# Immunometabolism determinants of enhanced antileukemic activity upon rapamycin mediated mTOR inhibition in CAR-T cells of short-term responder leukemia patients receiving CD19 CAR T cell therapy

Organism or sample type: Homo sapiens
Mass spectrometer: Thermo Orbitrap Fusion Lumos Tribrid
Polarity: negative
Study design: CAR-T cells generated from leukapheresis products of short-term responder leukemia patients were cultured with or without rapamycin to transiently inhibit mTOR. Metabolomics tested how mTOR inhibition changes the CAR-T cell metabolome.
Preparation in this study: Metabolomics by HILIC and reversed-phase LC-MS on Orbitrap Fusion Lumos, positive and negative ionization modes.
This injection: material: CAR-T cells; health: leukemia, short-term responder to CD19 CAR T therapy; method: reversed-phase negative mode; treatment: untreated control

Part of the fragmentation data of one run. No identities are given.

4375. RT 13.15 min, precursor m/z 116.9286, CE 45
peak_mz | intensity
---: | ---:
99.9255 | 999
116.9282 | 57

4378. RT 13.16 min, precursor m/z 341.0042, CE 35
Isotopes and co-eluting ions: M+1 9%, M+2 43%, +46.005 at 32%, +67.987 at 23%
peak_mz | intensity
---: | ---:
68.9955 | 185
92.9954 | 125
94.9946 | 69
108.9902 | 64
112.9852 | 183
116.9283 | 61
116.9954 | 83
128.9964 | 62
130.9921 | 74
132.9902 | 92
164.9964 | 105
166.9920 | 111
170.9871 | 108
186.9985 | 73
194.9868 | 105
204.9892 | 121
214.9931 | 97
216.9888 | 999
232.9839 | 129
233.0025 | 60
236.9951 | 327
240.9900 | 76
252.9888 | 71
254.9855 | 129
260.9785 | 84
260.9968 | 56
280.9842 | 106
300.9898 | 60

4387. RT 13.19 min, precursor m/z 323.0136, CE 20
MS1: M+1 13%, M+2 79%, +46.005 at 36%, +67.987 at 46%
peak_mz | intensity
---: | ---:
102.9331 | 64
112.9855 | 107
116.9282 | 52
116.9964 | 57
128.9961 | 63
129.0554 | 98
130.9923 | 56
136.9852 | 63
154.9924 | 68
174.9553 | 99
178.9925 | 66
192.9888 | 170
198.9982 | 695
214.9933 | 72
216.9888 | 179
219.0045 | 999
234.9990 | 74
236.9950 | 103
239.0109 | 326
242.9872 | 157
254.9854 | 122
259.0173 | 60
262.9941 | 189
282.9803 | 665
282.9990 | 145
302.9872 | 230
303.0057 | 96
323.0120 | 95

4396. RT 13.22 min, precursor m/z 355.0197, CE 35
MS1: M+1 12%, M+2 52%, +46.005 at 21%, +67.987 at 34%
peak_mz | intensity
---: | ---:
68.9954 | 128
92.9953 | 85
112.9852 | 112
116.9955 | 60
132.9903 | 78
154.9922 | 201
164.9963 | 67
170.9870 | 139
174.8635 | 90
178.9925 | 73
182.9872 | 61
190.9923 | 331
198.9820 | 131
198.9984 | 61
204.9891 | 167
206.9875 | 101
210.9983 | 999
220.9836 | 103
226.9933 | 92
228.9890 | 177
231.0047 | 572
234.9821 | 96
244.9841 | 88
251.0106 | 67
254.9878 | 115
266.9862 | 155
274.9936 | 95
294.9811 | 142

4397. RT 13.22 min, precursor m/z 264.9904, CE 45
peak_mz | intensity
---: | ---:
68.9955 | 21
96.9598 | 999
178.9921 | 34
216.9888 | 58

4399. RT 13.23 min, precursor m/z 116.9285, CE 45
peak_mz | intensity
---: | ---:
99.9255 | 999
116.9282 | 59

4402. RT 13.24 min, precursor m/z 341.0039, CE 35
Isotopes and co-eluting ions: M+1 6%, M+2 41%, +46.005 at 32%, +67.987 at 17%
peak_mz | intensity
---: | ---:
68.9955 | 70
92.9954 | 118
112.9852 | 80
116.9281 | 71
116.9954 | 76
128.9963 | 94
130.9921 | 64
132.9905 | 54
152.9965 | 86
164.9964 | 102
166.9922 | 103
170.9872 | 55
173.0021 | 51
182.9870 | 74
186.9983 | 81
194.9870 | 79
204.9893 | 103
214.9930 | 57
216.9888 | 999
232.9840 | 106
233.0027 | 53
236.9951 | 334
252.9884 | 50
254.9861 | 110
260.9786 | 60
260.9960 | 59
280.9843 | 62
300.9904 | 65

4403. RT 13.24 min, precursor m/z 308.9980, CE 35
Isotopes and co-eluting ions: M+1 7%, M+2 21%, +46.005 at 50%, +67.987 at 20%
peak_mz | intensity
---: | ---:
59.0136 | 23
68.9957 | 23
92.9956 | 30
96.9599 | 81
99.0086 | 92
104.9537 | 28
108.9907 | 29
116.9957 | 40
132.9904 | 25
151.0398 | 113
152.0840 | 999
154.9923 | 61
162.1048 | 41
179.1071 | 22
180.0786 | 24
182.9872 | 54
190.0998 | 29
192.9892 | 49
200.9964 | 25
204.9889 | 788
208.1105 | 41
209.1542 | 374
224.9952 | 71
228.9896 | 39
240.9890 | 45
252.1000 | 73
265.1805 | 73
268.9836 | 31

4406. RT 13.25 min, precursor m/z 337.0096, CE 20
peak_mz | intensity
---: | ---:
112.9852 | 364
116.9283 | 241
128.9968 | 147
154.9921 | 173
186.9986 | 238
193.0076 | 452
204.9887 | 226
210.9982 | 155
213.0138 | 742
220.9836 | 144
231.0045 | 300
232.9838 | 921
233.0199 | 414
236.9978 | 134
246.9998 | 200
248.9950 | 321
252.9898 | 543
256.9834 | 535
257.0034 | 267
269.0017 | 139
270.9800 | 161
276.9899 | 973
277.0084 | 279
296.9962 | 999
297.0160 | 212
316.9852 | 182
317.0024 | 423
337.0089 | 204

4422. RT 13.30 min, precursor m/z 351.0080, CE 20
peak_mz | intensity
---: | ---:
128.9966 | 99
186.9984 | 97
187.0174 | 128
197.0030 | 93
198.9983 | 160
202.9934 | 176
206.9871 | 165
207.0233 | 167
214.9931 | 272
226.9932 | 769
227.0301 | 163
244.9833 | 185
246.9993 | 999
264.9899 | 195
266.9856 | 139
267.0056 | 352
270.9991 | 170
271.0205 | 141
282.9813 | 211
283.1911 | 138
286.9926 | 175
287.0112 | 141
291.0060 | 171
310.9759 | 305
310.9942 | 164
330.9813 | 156
331.0006 | 120
351.0075 | 147

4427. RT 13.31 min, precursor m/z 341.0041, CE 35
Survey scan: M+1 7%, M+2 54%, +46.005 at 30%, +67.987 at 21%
peak_mz | intensity
---: | ---:
57.0343 | 42
59.0135 | 52
68.9954 | 71
92.9954 | 101
102.9332 | 38
108.9903 | 47
112.9852 | 52
128.9965 | 50
132.9903 | 44
152.9964 | 53
166.9926 | 64
170.9871 | 60
186.9983 | 79
188.9971 | 38
194.9871 | 74
204.9890 | 96
214.9933 | 59
216.9888 | 999
232.9838 | 87
233.0018 | 44
236.9952 | 288
240.9900 | 42
252.9895 | 62
254.9859 | 98
260.9968 | 57
280.9841 | 98
281.0005 | 40
300.9904 | 58

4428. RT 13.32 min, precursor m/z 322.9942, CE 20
peak_mz | intensity
---: | ---:
110.9448 | 68
116.9955 | 154
140.8869 | 109
146.9867 | 80
152.9965 | 122
174.9555 | 113
186.9992 | 66
192.9889 | 232
198.9983 | 521
199.1695 | 110
216.9886 | 261
219.0044 | 900
236.9949 | 89
239.0108 | 280
242.9873 | 102
254.9856 | 221
262.9933 | 248
263.0114 | 55
282.9804 | 999
282.9998 | 215
302.9865 | 347
303.0060 | 203
322.9932 | 204

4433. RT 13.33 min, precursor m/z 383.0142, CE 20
peak_mz | intensity
---: | ---:
75.9949 | 132
94.9948 | 182
112.9852 | 318
128.9964 | 208
152.9961 | 167
160.1760 | 153
178.9929 | 153
214.9931 | 220
219.0236 | 163
231.0055 | 334
238.9932 | 686
239.0294 | 297
246.9990 | 391
256.9835 | 216
258.9992 | 999
264.9896 | 360
276.9898 | 318
279.0052 | 638
282.9988 | 205
296.9962 | 414
298.9940 | 180
299.0125 | 282
303.0063 | 299
322.9750 | 438
323.0121 | 309
342.9812 | 335
362.9864 | 209

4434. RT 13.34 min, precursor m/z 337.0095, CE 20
peak_mz | intensity
---: | ---:
112.9852 | 99
116.9282 | 132
128.9967 | 152
132.9792 | 85
138.1567 | 83
186.9987 | 160
193.0076 | 234
198.9991 | 84
204.9887 | 230
213.0139 | 621
220.9837 | 191
232.9837 | 999
233.0202 | 263
236.9970 | 157
246.9994 | 126
248.9950 | 281
252.9901 | 281
253.0260 | 115
256.9835 | 352
269.0003 | 115
276.9899 | 613
277.0070 | 154
296.9964 | 710
297.0148 | 149
316.9842 | 152
317.0028 | 186
317.0217 | 133
337.0101 | 163

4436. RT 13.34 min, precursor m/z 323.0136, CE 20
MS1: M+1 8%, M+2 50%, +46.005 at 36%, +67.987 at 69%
peak_mz | intensity
---: | ---:
93.0152 | 67
93.8961 | 62
108.9906 | 57
111.9070 | 62
116.9954 | 166
128.9965 | 88
152.9966 | 94
167.0111 | 58
171.0071 | 94
174.9556 | 186
178.9922 | 90
186.9985 | 75
192.9889 | 116
198.9983 | 594
199.1694 | 133
216.9885 | 420
219.0044 | 999
235.0002 | 67
236.9953 | 89
239.0112 | 216
242.9872 | 119
254.9858 | 307
262.9937 | 314
282.9805 | 924
282.9995 | 215
302.9876 | 321
303.0060 | 147
323.0135 | 138

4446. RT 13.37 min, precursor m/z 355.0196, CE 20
peak_mz | intensity
---: | ---:
68.9956 | 59
112.9852 | 200
116.9284 | 49
146.9868 | 56
174.8631 | 104
190.9921 | 59
204.9886 | 83
210.9981 | 298
219.0054 | 50
220.9838 | 151
231.0044 | 999
236.9784 | 112
246.9994 | 57
248.9953 | 101
251.0105 | 573
254.9881 | 85
264.9903 | 72
266.9858 | 208
269.0014 | 102
271.0172 | 120
274.9934 | 168
294.9804 | 333
295.0003 | 139
314.9869 | 385
315.0073 | 115
333.2237 | 54
334.9934 | 166
355.0202 | 100

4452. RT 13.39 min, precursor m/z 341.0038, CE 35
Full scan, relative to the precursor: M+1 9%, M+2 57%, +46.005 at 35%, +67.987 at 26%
peak_mz | intensity
---: | ---:
59.0135 | 40
68.9955 | 55
87.0084 | 88
92.9955 | 82
102.9331 | 70
112.9852 | 52
116.9282 | 55
116.9957 | 46
128.9964 | 38
164.9965 | 46
166.9918 | 35
170.9871 | 67
186.9987 | 69
192.9891 | 56
194.9868 | 47
204.9887 | 159
214.9932 | 49
216.9889 | 999
232.9836 | 73
236.9953 | 337
240.9908 | 38
252.9892 | 63
254.9858 | 113
260.9799 | 43
272.9951 | 37
279.2329 | 39
280.9838 | 62
300.9905 | 73

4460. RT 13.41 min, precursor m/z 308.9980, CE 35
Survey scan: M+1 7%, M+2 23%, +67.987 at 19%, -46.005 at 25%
peak_mz | intensity
---: | ---:
62.9884 | 24
68.9955 | 26
80.9650 | 27
90.9856 | 37
92.9955 | 41
96.9598 | 161
104.9534 | 36
108.9904 | 26
116.9954 | 32
128.9963 | 24
140.9958 | 25
152.0840 | 28
152.9963 | 24
154.9923 | 76
168.9887 | 25
170.9872 | 33
182.9872 | 31
200.9972 | 25
202.9920 | 34
204.9889 | 999
221.0027 | 31
224.9952 | 130
228.9901 | 35
240.9887 | 76
248.9972 | 47
249.0143 | 31
268.9838 | 65
288.9903 | 32

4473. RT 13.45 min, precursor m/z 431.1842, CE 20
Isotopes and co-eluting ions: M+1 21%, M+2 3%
peak_mz | intensity
---: | ---:
65.8873 | 269
77.9385 | 279
94.9947 | 415
109.8627 | 257
112.9851 | 894
113.0602 | 300
116.9282 | 861
144.9918 | 303
213.0143 | 282
238.9941 | 366
247.0002 | 264
248.9948 | 297
249.0133 | 381
263.0105 | 312
264.9893 | 306
269.0208 | 347
288.9904 | 999
289.0087 | 290
289.0267 | 749
306.9813 | 293
308.9967 | 973
309.0338 | 402
329.0025 | 358
333.0164 | 322
356.1710 | 708
368.0978 | 291
373.0111 | 369
386.1815 | 964

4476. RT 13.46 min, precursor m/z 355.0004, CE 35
peak_mz | intensity
---: | ---:
68.9955 | 62
92.9954 | 74
108.9904 | 64
112.9852 | 63
149.0005 | 305
154.9922 | 96
174.8634 | 114
186.9985 | 185
190.9921 | 291
204.9891 | 166
205.1588 | 78
206.9871 | 61
210.9983 | 999
216.9889 | 74
226.9932 | 70
228.9890 | 368
231.0046 | 669
244.9838 | 134
246.9987 | 85
248.9952 | 119
251.0105 | 103
254.9877 | 98
264.9901 | 90
266.9857 | 423
274.9937 | 113
294.9808 | 291
294.9995 | 99
314.9864 | 93

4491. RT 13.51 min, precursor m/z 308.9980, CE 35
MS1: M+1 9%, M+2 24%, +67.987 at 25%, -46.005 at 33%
peak_mz | intensity
---: | ---:
68.9954 | 46
80.9649 | 24
92.9954 | 29
96.9598 | 179
104.9532 | 29
108.9905 | 26
110.0013 | 22
110.0141 | 23
116.9281 | 23
116.9955 | 53
128.8812 | 24
130.9915 | 22
132.9904 | 26
152.0840 | 24
154.9921 | 56
180.9897 | 27
182.9879 | 27
192.9891 | 22
200.9970 | 37
202.9924 | 27
204.9889 | 999
224.9955 | 141
228.9897 | 66
229.0079 | 41
240.9890 | 83
248.9975 | 37
268.9838 | 63
288.9916 | 45

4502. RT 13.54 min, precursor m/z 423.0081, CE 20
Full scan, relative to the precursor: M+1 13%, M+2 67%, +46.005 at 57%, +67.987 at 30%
peak_mz | intensity
---: | ---:
68.9955 | 203
94.9948 | 217
112.9852 | 694
128.9968 | 172
144.9915 | 165
146.9871 | 199
202.9927 | 214
246.9989 | 269
248.9954 | 177
251.0103 | 179
256.9839 | 169
274.9932 | 235
276.9900 | 180
278.9861 | 469
296.9958 | 242
298.9922 | 999
299.0104 | 196
299.0313 | 177
317.0025 | 169
318.9991 | 531
322.9939 | 238
336.9891 | 167
339.0055 | 316
342.9807 | 278
343.0011 | 194
362.9872 | 532
363.0087 | 178
382.9929 | 408

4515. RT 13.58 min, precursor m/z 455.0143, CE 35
peak_mz | intensity
---: | ---:
68.9955 | 217
112.9852 | 417
116.9281 | 287
128.9965 | 187
170.9870 | 276
182.9870 | 180
186.9986 | 204
202.9929 | 189
222.9994 | 198
231.0052 | 180
232.9838 | 191
246.9989 | 208
266.9864 | 243
268.9842 | 276
271.0177 | 176
278.9862 | 187
286.9938 | 205
288.9901 | 332
290.9860 | 999
306.9806 | 219
306.9999 | 208
310.9924 | 535
326.9862 | 217
334.9753 | 248
334.9944 | 188
354.9806 | 309
355.0010 | 185
374.9863 | 186

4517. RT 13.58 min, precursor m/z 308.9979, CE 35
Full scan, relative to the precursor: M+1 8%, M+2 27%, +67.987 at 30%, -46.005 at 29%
peak_mz | intensity
---: | ---:
56.0371 | 23
59.0134 | 27
70.0728 | 24
92.9955 | 47
96.9597 | 225
104.9537 | 33
108.9231 | 26
116.9955 | 48
130.9921 | 34
132.9902 | 27
142.9922 | 34
154.1154 | 27
154.9921 | 61
196.9870 | 24
200.9966 | 47
202.9921 | 49
204.9889 | 999
205.1374 | 27
221.0028 | 42
224.9954 | 122
228.9893 | 53
240.9893 | 61
241.0091 | 31
245.0018 | 22
248.9955 | 29
268.9839 | 81
288.9908 | 38
289.0276 | 24

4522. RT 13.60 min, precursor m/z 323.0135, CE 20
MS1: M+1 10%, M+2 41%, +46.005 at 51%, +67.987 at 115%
peak_mz | intensity
---: | ---:
93.8965 | 76
109.1325 | 82
109.9832 | 81
129.0552 | 189
138.1022 | 90
174.9556 | 99
192.9888 | 268
198.9984 | 314
199.1702 | 201
216.9892 | 143
219.0045 | 999
239.0104 | 337
242.9880 | 104
254.9865 | 133
255.1971 | 107
262.9934 | 154
282.9806 | 845
282.9991 | 284
302.9874 | 217
303.0050 | 165
323.0134 | 217

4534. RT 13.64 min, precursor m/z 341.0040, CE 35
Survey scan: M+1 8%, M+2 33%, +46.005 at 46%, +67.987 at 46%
peak_mz | intensity
---: | ---:
57.0343 | 37
59.0135 | 35
87.0086 | 55
92.9954 | 120
102.9332 | 72
108.9903 | 70
112.9852 | 31
116.9281 | 49
130.9921 | 32
132.9906 | 34
146.9871 | 32
154.9923 | 55
164.9966 | 39
166.9922 | 51
186.9984 | 36
192.9885 | 37
204.9890 | 129
214.9929 | 32
216.9888 | 999
236.9952 | 391
240.9902 | 41
252.9888 | 75
254.9859 | 278
272.9952 | 44
280.9834 | 42
300.9899 | 86
320.9767 | 46
320.9969 | 53

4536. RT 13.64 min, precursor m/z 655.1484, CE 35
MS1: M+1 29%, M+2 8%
peak_mz | intensity
---: | ---:
78.9586 | 228
116.9280 | 45
258.9768 | 203
285.1251 | 103
420.9847 | 40
447.1332 | 999
448.1362 | 44
627.1514 | 106
655.1465 | 86

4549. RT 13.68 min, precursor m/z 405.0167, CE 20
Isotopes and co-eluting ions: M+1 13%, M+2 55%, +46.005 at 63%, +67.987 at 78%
peak_mz | intensity
---: | ---:
56.9801 | 69
68.9954 | 73
87.0084 | 78
112.9851 | 230
116.9281 | 210
224.9953 | 70
240.9906 | 98
249.0153 | 69
257.0025 | 106
258.9988 | 90
260.9951 | 613
269.0009 | 91
279.0054 | 154
281.0010 | 999
298.9923 | 98
301.0079 | 450
304.9848 | 215
321.0142 | 125
324.9904 | 361
325.8976 | 74
338.2188 | 73
344.9766 | 285
344.9969 | 235
364.9832 | 223
365.0037 | 177
384.9877 | 144
385.0112 | 107
405.0172 | 90

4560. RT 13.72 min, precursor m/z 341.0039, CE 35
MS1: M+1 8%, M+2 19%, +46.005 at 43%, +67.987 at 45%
peak_mz | intensity
---: | ---:
57.0343 | 43
59.0135 | 38
68.9954 | 49
87.0084 | 43
92.9955 | 65
102.9331 | 67
116.9282 | 53
128.9961 | 31
132.9905 | 29
166.9925 | 32
186.9989 | 38
192.9891 | 34
194.9872 | 29
204.9888 | 72
207.0050 | 29
216.9888 | 999
232.9837 | 47
233.0021 | 30
236.9951 | 383
240.9892 | 39
252.9888 | 62
254.9857 | 163
257.0028 | 32
260.9783 | 32
260.9965 | 31
272.9947 | 54
280.9843 | 89
300.9903 | 52

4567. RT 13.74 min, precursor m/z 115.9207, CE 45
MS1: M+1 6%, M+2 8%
peak_mz | intensity
---: | ---:
83.9306 | 51
99.9255 | 999
115.9203 | 57

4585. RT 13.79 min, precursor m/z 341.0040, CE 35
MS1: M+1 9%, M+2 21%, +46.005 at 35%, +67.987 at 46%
peak_mz | intensity
---: | ---:
57.0343 | 31
59.0135 | 42
73.0289 | 25
87.0085 | 52
92.9952 | 52
102.9331 | 70
116.9281 | 53
118.8943 | 36
132.9903 | 28
137.0092 | 25
154.9923 | 27
166.9926 | 31
192.9885 | 28
194.9868 | 44
204.9893 | 58
214.9925 | 46
216.9888 | 999
217.9926 | 38
228.9888 | 42
233.0011 | 37
236.9951 | 338
252.9888 | 38
254.9856 | 113
257.0022 | 30
260.9955 | 25
272.9952 | 41
280.9842 | 61
300.9901 | 61

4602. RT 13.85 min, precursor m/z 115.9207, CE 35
peak_mz | intensity
---: | ---:
99.9254 | 999
115.9203 | 229

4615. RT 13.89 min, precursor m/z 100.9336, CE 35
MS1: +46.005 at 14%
peak_mz | intensity
---: | ---:
41.0029 | 128
57.0342 | 256
83.9305 | 999
100.9332 | 687

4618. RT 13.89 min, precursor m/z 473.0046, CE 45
peak_mz | intensity
---: | ---:
57.0342 | 465
68.9954 | 590
87.0084 | 748
92.9954 | 658
116.9280 | 694
170.9868 | 588
182.9872 | 461
192.9888 | 457
204.9888 | 464
205.1590 | 999
216.9887 | 673
228.9889 | 600
240.9888 | 838
244.9832 | 605
248.9953 | 618
256.9835 | 462
264.9892 | 474
266.9857 | 524
268.9840 | 491
269.0027 | 627
278.9854 | 744
280.9831 | 484
304.9832 | 776
306.9810 | 724
324.9895 | 794
326.9849 | 485
328.9822 | 653
364.9823 | 522

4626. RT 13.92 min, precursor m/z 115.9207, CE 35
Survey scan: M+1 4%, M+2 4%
peak_mz | intensity
---: | ---:
99.9255 | 999
115.9203 | 253

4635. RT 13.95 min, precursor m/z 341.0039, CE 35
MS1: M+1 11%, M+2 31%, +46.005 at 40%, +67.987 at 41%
peak_mz | intensity
---: | ---:
57.0342 | 45
59.0135 | 56
73.0291 | 32
87.0085 | 41
92.9954 | 39
97.0657 | 37
97.0759 | 26
99.0449 | 30
102.9332 | 103
116.9283 | 58
118.8942 | 46
130.9390 | 49
146.9227 | 39
170.9873 | 33
204.9891 | 47
206.9867 | 30
212.9967 | 39
214.9930 | 82
216.9887 | 999
232.9845 | 39
236.9951 | 345
252.9887 | 56
254.9855 | 62
257.0011 | 31
260.9780 | 26
280.9839 | 45
300.0278 | 25
300.9911 | 49

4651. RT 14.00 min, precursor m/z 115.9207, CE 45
peak_mz | intensity
---: | ---:
83.9305 | 32
99.9254 | 999
115.9203 | 45

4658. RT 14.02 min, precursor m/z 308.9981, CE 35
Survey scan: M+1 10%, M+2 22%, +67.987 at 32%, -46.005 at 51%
peak_mz | intensity
---: | ---:
61.0463 | 27
86.9885 | 27
91.0124 | 26
92.9953 | 48
96.9598 | 293
104.9531 | 32
115.1452 | 24
116.9282 | 51
128.8816 | 40
131.8686 | 27
154.9919 | 32
170.9871 | 33
182.9871 | 30
184.7955 | 27
202.9920 | 27
204.9889 | 999
211.1820 | 28
224.9953 | 114
228.9898 | 97
240.9890 | 73
262.0356 | 29
268.9842 | 55
288.9908 | 36

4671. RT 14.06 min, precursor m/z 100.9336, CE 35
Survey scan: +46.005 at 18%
peak_mz | intensity
---: | ---:
41.0029 | 109
57.0342 | 216
64.9998 | 27
83.9305 | 999
100.9333 | 674

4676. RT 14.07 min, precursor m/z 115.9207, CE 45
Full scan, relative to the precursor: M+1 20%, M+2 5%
peak_mz | intensity
---: | ---:
83.9305 | 48
99.9254 | 999
115.9203 | 57

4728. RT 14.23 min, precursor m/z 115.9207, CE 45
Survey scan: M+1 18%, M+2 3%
peak_mz | intensity
---: | ---:
83.9305 | 41
99.9254 | 999
115.9203 | 39

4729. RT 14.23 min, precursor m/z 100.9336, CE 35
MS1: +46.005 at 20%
peak_mz | intensity
---: | ---:
41.0029 | 87
57.0342 | 190
83.9305 | 999
100.9332 | 628

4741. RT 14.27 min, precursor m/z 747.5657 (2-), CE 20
peak_mz | intensity
---: | ---:
687.5425 | 999
688.5459 | 128
747.5637 | 130

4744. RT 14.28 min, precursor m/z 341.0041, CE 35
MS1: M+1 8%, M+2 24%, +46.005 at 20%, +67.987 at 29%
peak_mz | intensity
---: | ---:
57.0343 | 61
59.0135 | 44
87.0085 | 42
92.9953 | 54
102.9332 | 176
102.9484 | 51
112.9852 | 38
116.9282 | 35
118.8943 | 82
123.0819 | 33
130.9394 | 70
146.9229 | 46
152.9965 | 36
162.8840 | 54
180.9883 | 66
188.9966 | 45
192.9887 | 37
204.9897 | 65
216.9888 | 999
232.9836 | 35
236.9951 | 437
240.9889 | 53
252.9892 | 55
254.9861 | 73
260.9964 | 34
280.9831 | 55
300.9900 | 44
335.1144 | 33

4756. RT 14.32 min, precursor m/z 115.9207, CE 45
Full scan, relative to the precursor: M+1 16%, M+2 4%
peak_mz | intensity
---: | ---:
83.9305 | 36
99.9254 | 999
115.9203 | 57

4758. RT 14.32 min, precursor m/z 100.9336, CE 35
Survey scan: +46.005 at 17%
peak_mz | intensity
---: | ---:
41.0029 | 90
57.0342 | 201
83.9305 | 999
100.9332 | 711

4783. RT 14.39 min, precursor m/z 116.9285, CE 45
peak_mz | intensity
---: | ---:
99.9254 | 999
116.9281 | 63

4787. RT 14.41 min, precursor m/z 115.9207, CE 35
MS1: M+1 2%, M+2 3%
peak_mz | intensity
---: | ---:
99.9254 | 999
115.9203 | 258

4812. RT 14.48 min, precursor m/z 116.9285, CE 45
peak_mz | intensity
---: | ---:
99.9254 | 999
116.9281 | 61

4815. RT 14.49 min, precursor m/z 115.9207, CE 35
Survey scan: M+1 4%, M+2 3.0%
peak_mz | intensity
---: | ---:
99.9254 | 999
115.9203 | 248

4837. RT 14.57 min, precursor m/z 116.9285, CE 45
peak_mz | intensity
---: | ---:
99.9254 | 999
116.9281 | 62
